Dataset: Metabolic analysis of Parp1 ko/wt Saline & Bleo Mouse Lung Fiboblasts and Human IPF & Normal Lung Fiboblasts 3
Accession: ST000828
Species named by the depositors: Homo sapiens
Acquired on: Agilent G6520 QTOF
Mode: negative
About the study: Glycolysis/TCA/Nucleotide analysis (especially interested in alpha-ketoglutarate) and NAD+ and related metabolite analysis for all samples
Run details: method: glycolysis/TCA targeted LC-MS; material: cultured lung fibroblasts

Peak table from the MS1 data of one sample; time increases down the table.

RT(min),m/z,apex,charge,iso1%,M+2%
16.97,371.059,6.3e2,-,-,-
16.97,409.059,5.9e2,-,-,-
16.98,130.052,1.2e3,-,-,-
16.98,369.065,1.0e3,-,-,-
16.98,334.033,8.7e2,-,-,-
16.98,243.159,8.3e2,-,-,-
17.00,247.983,8.3e2,-,-,-
17.00,156.990,7.1e2,-,-,-
17.00,120.979,5.7e2,-,-,-
17.02,120.982,1.0e3,-,-,-
17.02,136.929,9.3e2,-,-,-
17.02,201.110,8.3e2,-,-,-
17.02,856.980,8.1e2,-,-,-
17.03,290.103,1.5e3,-,-,-
17.03,176.984,1.0e3,-,-,-
17.03,581.952,7.4e2,-,-,-
17.05,290.043,1.4e3,-,-,-
17.05,305.024,8.0e2,-,-,-
17.05,940.000,7.3e2,-,-,-
17.05,960.995,6.5e2,-,-,-
17.07,328.057,1.5e3,-,-,-
17.07,663.083,1.0e3,-,-,-
17.07,176.043,8.3e2,-,-,-
17.07,73.028,6.8e2,-,-,-
17.08,143.106,8.9e2,-,-,-
17.08,131.033,6.5e2,-,-,-
17.10,755.983,9.6e2,-,-,-
17.10,235.990,8.4e2,-,-,-
17.10,540.054,6.9e2,-,-,-
17.12,536.067,1.4e3,-,-,-
17.12,154.999,6.0e2,-,-,-
17.12,707.994,5.7e2,-,-,-
17.13,984.001,1.4e3,-,-,-
17.13,275.022,1.0e3,-,-,-
17.13,135.018,8.2e2,-,-,-
17.13,142.021,7.2e2,-,-,-
17.13,166.974,5.9e2,-,-,-
17.15,130.086,8.6e2,-,-,-
17.15,173.085,6.1e2,-,-,-
17.17,984.007,1.2e3,-,-,-
17.17,1005.962,8.3e2,-,-,-
17.17,1177.237,5.8e2,-,-,-
17.17,558.068,5.7e2,-,-,-
17.18,1005.973,9.1e2,-,-,-
17.18,135.022,8.0e2,-,-,-
17.18,253.213,5.7e2,-,-,-
17.20,68.051,1.1e3,-,-,-
17.20,177.036,6.8e2,-,-,-
17.22,288.965,1.0e3,-,-,-
17.22,1008.001,9.2e2,-,-,-
17.22,223.020,8.2e2,-,-,-
17.22,176.981,8.1e2,-,-,-
17.22,978.977,8.1e2,-,-,-
17.22,411.004,7.5e2,-,-,-
17.22,728.993,5.8e2,-,-,-
17.23,302.943,1.3e3,-,-,-
17.23,426.988,7.5e2,-,-,-
17.25,190.017,1.2e3,-,-,-
17.25,231.020,1.2e3,-,-,-
17.25,94.980,6.5e2,-,-,-
17.27,171.132,8.6e2,-,-,-
17.27,511.018,6.1e2,-,-,-
17.27,429.002,5.9e2,-,-,-
17.27,267.042,5.9e2,-,-,-
17.27,74.024,5.8e2,-,-,-
17.28,270.967,1.3e3,-,-,-
17.28,755.983,9.6e2,-,-,-
17.28,171.137,8.0e2,-,-,-
17.28,308.085,8.0e2,-,-,-
17.28,348.958,6.9e2,-,-,-
17.30,384.975,1.5e3,-,-,-
17.30,314.963,1.4e3,-,-,-
17.30,968.000,1.4e3,-,-,-
17.30,401.022,1.1e3,-,-,-
17.30,391.002,8.3e2,-,-,-
17.30,299.003,7.3e2,-,-,-
17.30,347.003,7.3e2,-,-,-
17.30,364.945,7.0e2,-,-,-
17.30,319.040,6.5e2,-,-,-
17.30,145.056,6.4e2,-,-,-
17.32,583.065,1.6e3,-,-,-
17.32,264.039,1.4e3,-,-,-
17.32,322.998,1.2e3,-,-,-
17.32,581.957,9.6e2,-,-,-
17.32,241.218,8.5e2,-,-,-
17.32,171.060,8.2e2,-,-,-
17.32,227.200,7.9e2,-,-,-
17.33,332.954,1.2e3,-,-,-
17.33,357.090,8.5e2,-,-,-
17.33,526.159,6.0e2,-,-,-
17.35,387.003,1.2e3,-,-,-
17.35,338.977,1.1e3,-,-,-
17.35,613.077,8.1e2,-,-,-
17.35,132.865,7.8e2,-,-,-
17.35,318.977,6.5e2,-,-,-
17.35,531.091,6.4e2,-,-,-
17.37,404.041,1.2e3,-,-,-
17.37,134.912,1.0e3,-,-,-
17.38,519.049,1.4e3,-,-,-
17.38,378.970,1.3e3,-,-,-
17.38,261.040,1.1e3,-,-,-
17.38,143.106,7.5e2,-,-,-
17.38,541.035,6.7e2,-,-,-
17.40,118.942,9.1e2,-,-,-
17.40,194.931,8.0e2,-,-,-
17.40,336.994,6.6e2,-,-,-
17.40,118.966,6.3e2,-,-,-
17.42,494.045,1.4e3,-,-,-
17.42,384.985,1.2e3,-,-,-
17.42,216.909,1.1e3,-,-,-
17.42,741.993,1.0e3,-,-,-
17.42,334.951,8.1e2,-,-,-
17.42,684.042,6.8e2,-,-,-
17.43,784.145,1.3e3,1,39,-
17.43,726.020,1.1e3,1,27,-
17.43,755.989,8.6e2,-,-,-
17.43,291.022,7.8e2,-,-,-
17.45,394.942,1.3e3,-,-,-
17.45,684.049,1.0e3,-,-,-
17.45,607.293,6.0e2,-,-,-
17.48,426.078,1.2e3,-,-,-
17.48,535.037,1.1e3,-,-,-
17.48,241.217,1.0e3,-,-,-
17.48,701.981,9.0e2,-,-,-
17.48,763.976,7.9e2,-,-,-
17.48,171.101,7.9e2,-,-,-
17.50,258.921,6.5e2,-,-,-
17.52,523.044,8.0e2,-,-,-
17.52,588.037,7.3e2,-,-,-
17.52,198.955,6.3e2,-,-,-
17.53,503.082,9.4e2,-,-,-
17.53,1005.964,6.9e2,-,-,-
17.55,211.122,1.2e3,-,-,-
17.55,701.991,7.8e2,-,-,-
17.55,522.039,6.4e2,-,-,-
17.55,660.962,6.0e2,-,-,-
17.57,281.246,1.1e3,-,-,-
17.57,258.919,1.0e3,-,-,-
17.57,236.986,8.0e2,-,-,-
17.58,176.984,1.2e3,-,-,-
17.58,256.114,1.0e3,-,-,-
17.58,205.985,7.4e2,-,-,-
17.58,463.033,6.6e2,-,-,-
17.60,424.033,8.0e2,-,-,-
17.60,348.065,7.0e2,-,-,-
17.60,686.095,6.9e2,-,-,-
17.60,328.057,6.2e2,-,-,-
17.62,983.996,1.1e3,-,-,-
17.62,702.065,7.4e2,-,-,-
17.62,145.011,6.3e2,-,-,-
17.63,444.024,1.1e3,-,-,-
17.63,284.268,1.1e3,-,-,-
17.63,211.125,7.7e2,-,-,-
17.63,112.042,6.5e2,-,-,-
17.63,152.936,6.2e2,-,-,-
17.63,384.011,6.2e2,-,-,-
17.65,419.986,1.6e3,-,-,-
17.65,307.083,1.5e3,-,-,-
17.65,285.096,7.9e2,-,-,-
17.65,330.912,7.0e2,-,-,-
17.65,272.086,6.3e2,-,-,-
17.65,171.098,6.0e2,-,-,-
17.67,324.032,1.3e3,-,-,-
17.67,755.980,1.1e3,-,-,-
17.67,325.020,9.4e2,-,-,-
17.67,256.116,6.8e2,-,-,-
17.67,368.037,6.6e2,-,-,-
17.68,171.136,9.8e2,-,-,-
17.68,258.922,8.6e2,-,-,-
17.68,380.990,8.0e2,-,-,-
17.68,145.060,7.5e2,-,-,-
17.70,200.987,1.1e3,-,-,-
17.70,421.984,7.1e2,-,-,-
17.70,274.052,6.7e2,-,-,-
17.70,396.958,6.2e2,-,-,-
17.72,344.031,1.0e3,-,-,-
17.72,145.014,7.6e2,-,-,-
17.72,406.012,6.9e2,-,-,-
17.72,132.935,6.8e2,-,-,-
17.72,299.002,6.5e2,-,-,-
17.73,281.248,9.6e2,-,-,-
17.73,325.026,8.2e2,-,-,-
17.73,116.071,7.2e2,-,-,-
17.73,122.905,5.7e2,-,-,-
17.75,984.009,1.2e3,-,-,-
17.75,709.940,6.4e2,-,-,-
17.77,249.035,1.4e3,-,-,-
17.77,983.994,1.2e3,-,-,-
17.77,628.048,6.6e2,-,-,-
17.77,235.177,6.1e2,-,-,-
17.78,288.909,8.8e2,-,-,-
17.80,959.990,1.5e3,1,22,-
17.80,233.924,8.7e2,-,-,-
17.80,354.055,8.6e2,-,-,-
17.80,178.842,7.8e2,-,-,-
17.80,882.023,6.6e2,-,-,-
17.82,136.933,1.0e3,-,-,-
17.82,156.990,9.6e2,-,-,-
17.82,444.026,8.2e2,-,-,-
17.83,307.078,1.1e3,-,-,-
